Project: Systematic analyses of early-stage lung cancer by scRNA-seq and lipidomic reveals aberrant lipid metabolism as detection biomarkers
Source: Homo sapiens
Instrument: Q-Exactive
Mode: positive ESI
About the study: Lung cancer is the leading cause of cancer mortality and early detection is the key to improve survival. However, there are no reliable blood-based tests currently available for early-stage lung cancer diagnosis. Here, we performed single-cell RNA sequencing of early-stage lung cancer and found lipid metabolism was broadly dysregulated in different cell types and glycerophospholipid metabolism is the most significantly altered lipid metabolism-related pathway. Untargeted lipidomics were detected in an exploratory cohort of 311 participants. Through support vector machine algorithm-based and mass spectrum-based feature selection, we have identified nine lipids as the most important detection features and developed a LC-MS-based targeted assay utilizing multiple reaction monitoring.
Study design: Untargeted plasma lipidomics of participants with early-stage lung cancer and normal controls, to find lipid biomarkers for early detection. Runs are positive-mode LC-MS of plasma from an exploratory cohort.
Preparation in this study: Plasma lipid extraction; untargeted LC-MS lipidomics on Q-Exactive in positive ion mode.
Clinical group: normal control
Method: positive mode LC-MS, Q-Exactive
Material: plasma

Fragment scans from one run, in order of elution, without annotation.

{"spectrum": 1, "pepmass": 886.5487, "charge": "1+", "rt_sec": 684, "mass_to_charge": [86.0971,125.0002,139.0157,184.0737,185.0774,198.0892,886.5497], "i": [24,10,3,100,3,8,20]}

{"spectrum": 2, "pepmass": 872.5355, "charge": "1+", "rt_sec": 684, "mass_to_charge": [86.0971,125.0002,146.9820,184.0737,185.0773,872.5412], "i": [18,11,3,100,3,11]}

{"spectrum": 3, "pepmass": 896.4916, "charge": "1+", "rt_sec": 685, "mass_to_charge": [86.0971,125.0001,184.0737,185.0771,896.4942], "i": [19,12,100,6,11]}

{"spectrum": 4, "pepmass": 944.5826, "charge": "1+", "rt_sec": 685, "mass_to_charge": [71.0739,86.0971,125.0002,184.0737,185.0772,944.5859], "i": [2,21,12,100,5,12]}

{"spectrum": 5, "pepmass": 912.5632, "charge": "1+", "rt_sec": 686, "mass_to_charge": [86.0972,91.9298,125.0001,184.0738,185.0779,854.5033,912.5519], "i": [23,4,12,100,5,3,7]}

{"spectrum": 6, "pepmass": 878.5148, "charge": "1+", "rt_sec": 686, "mass_to_charge": [86.0972,104.1075,125.0002,184.0737,185.0774,186.0780], "i": [18,2,10,100,9,2]}

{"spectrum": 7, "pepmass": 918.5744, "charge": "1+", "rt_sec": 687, "mass_to_charge": [86.0971,125.0001,184.0736,185.0773,918.5780], "i": [19,11,100,3,16]}

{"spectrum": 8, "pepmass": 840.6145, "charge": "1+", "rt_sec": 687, "mass_to_charge": [60.0817,86.0971,125.0001,184.0736,185.0771,782.5704,783.5735], "i": [3,18,10,100,4,9,3]}

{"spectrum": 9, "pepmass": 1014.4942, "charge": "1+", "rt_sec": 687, "mass_to_charge": [86.0972,91.9342,98.9846,125.0002,184.0737,185.0774], "i": [21,2,2,14,100,8]}

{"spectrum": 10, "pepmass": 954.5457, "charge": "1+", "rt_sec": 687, "mass_to_charge": [86.0971,91.9293,125.0003,184.0738,185.0779,896.4951,897.4977], "i": [25,5,10,100,7,19,6]}

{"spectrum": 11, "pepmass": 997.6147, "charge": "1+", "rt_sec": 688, "mass_to_charge": [86.0972,104.1077,125.0002,184.0737,185.0773,978.5947,979.6029,980.5963,997.6072], "i": [26,4,17,100,6,2,10,4,4]}

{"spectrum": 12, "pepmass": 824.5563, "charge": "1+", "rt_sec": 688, "mass_to_charge": [60.0817,86.0971,91.9324,125.0002,184.0737,185.0772,824.5616], "i": [4,18,2,11,100,4,11]}

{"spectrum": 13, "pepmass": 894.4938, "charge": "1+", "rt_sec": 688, "mass_to_charge": [86.0971,125.0002,184.0737,185.0775,894.4965], "i": [20,11,100,3,13]}

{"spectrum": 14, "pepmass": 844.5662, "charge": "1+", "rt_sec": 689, "mass_to_charge": [60.0815,86.0971,104.1077,125.0003,184.0737,185.0773,808.5844,844.5682], "i": [3,22,3,10,100,8,3,7]}

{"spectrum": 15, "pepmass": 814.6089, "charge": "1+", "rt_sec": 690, "mass_to_charge": [59.0612,60.0816,86.0971,125.0002,184.0737,185.0770,756.5541,757.5574], "i": [2,3,16,9,100,4,15,5]}

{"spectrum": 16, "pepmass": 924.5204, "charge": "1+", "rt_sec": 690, "mass_to_charge": [71.0737,86.0971,104.1074,125.0002,184.0737,185.0773,924.5299], "i": [2,21,2,13,100,10,8]}

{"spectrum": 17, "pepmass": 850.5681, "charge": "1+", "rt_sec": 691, "mass_to_charge": [60.0816,86.0971,125.0002,184.0737,185.0771,850.5700], "i": [3,19,11,100,5,9]}

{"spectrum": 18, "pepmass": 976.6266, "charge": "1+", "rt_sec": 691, "mass_to_charge": [86.0971,125.0002,184.0737,185.0773,918.5767,919.5801], "i": [19,10,100,4,26,9]}

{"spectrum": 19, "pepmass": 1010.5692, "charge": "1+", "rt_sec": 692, "mass_to_charge": [86.0971,98.9845,125.0002,184.0737,185.0774,198.0891,942.5518,974.5894,1010.5776], "i": [22,2,12,100,4,3,3,3,16]}

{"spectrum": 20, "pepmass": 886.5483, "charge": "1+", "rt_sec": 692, "mass_to_charge": [86.0971,125.0002,184.0736,185.0773,198.0893,886.5493], "i": [22,12,100,3,3,19]}

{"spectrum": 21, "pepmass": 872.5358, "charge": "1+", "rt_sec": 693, "mass_to_charge": [86.0971,91.9288,125.0002,146.9820,184.0737,185.0774,621.4867,653.5085,804.5516,805.5537,872.5369], "i": [22,2,9,9,100,3,2,3,8,2,12]}

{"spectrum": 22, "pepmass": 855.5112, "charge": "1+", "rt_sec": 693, "mass_to_charge": [60.0816,86.0972,125.0002,184.0737,185.0773,186.0781], "i": [3,20,10,100,8,2]}

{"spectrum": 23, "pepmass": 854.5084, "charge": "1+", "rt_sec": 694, "mass_to_charge": [60.0817,86.0972,125.0002,184.0737,185.0772,784.5868,785.5912], "i": [3,18,11,100,8,2,2]}

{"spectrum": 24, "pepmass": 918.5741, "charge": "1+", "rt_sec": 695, "mass_to_charge": [86.0972,125.0002,184.0737,185.0772,918.5775], "i": [18,9,100,3,14]}

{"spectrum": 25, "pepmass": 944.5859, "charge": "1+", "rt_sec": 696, "mass_to_charge": [71.0738,86.0971,125.0002,184.0737,185.0771,686.5410,908.6088,944.5906], "i": [2,21,12,100,4,2,2,13]}

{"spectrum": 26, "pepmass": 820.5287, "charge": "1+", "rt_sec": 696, "mass_to_charge": [59.0612,60.0816,71.0736,86.0972,91.9322,125.0002,162.9556,184.0737,185.0771,761.4472,762.4470,784.5845], "i": [2,3,3,29,13,11,10,100,3,8,2,2]}

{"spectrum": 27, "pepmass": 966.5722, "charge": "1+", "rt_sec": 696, "mass_to_charge": [71.0737,86.0972,91.9324,125.0000,146.9818,184.0738,185.0769,697.5322,709.5394,711.5546,712.5524,907.4899,908.5066,930.5797,966.5734], "i": [3,34,13,14,7,100,5,2,2,13,3,3,7,3,18]}

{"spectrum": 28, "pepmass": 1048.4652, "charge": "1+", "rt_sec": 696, "mass_to_charge": [86.0971,98.9845,125.0003,184.0738,185.0773,198.0887,1048.4777], "i": [30,2,18,100,6,5,28]}

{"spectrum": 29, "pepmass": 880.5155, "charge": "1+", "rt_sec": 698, "mass_to_charge": [86.0971,125.0001,184.0736,185.0780,880.5190], "i": [17,10,100,7,4]}

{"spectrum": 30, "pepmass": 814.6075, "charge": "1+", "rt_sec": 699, "mass_to_charge": [59.0613,60.0816,86.0971,91.9301,104.1076,125.0002,184.0737,185.0773,756.5540,757.5588], "i": [2,3,16,2,2,9,100,4,14,4]}
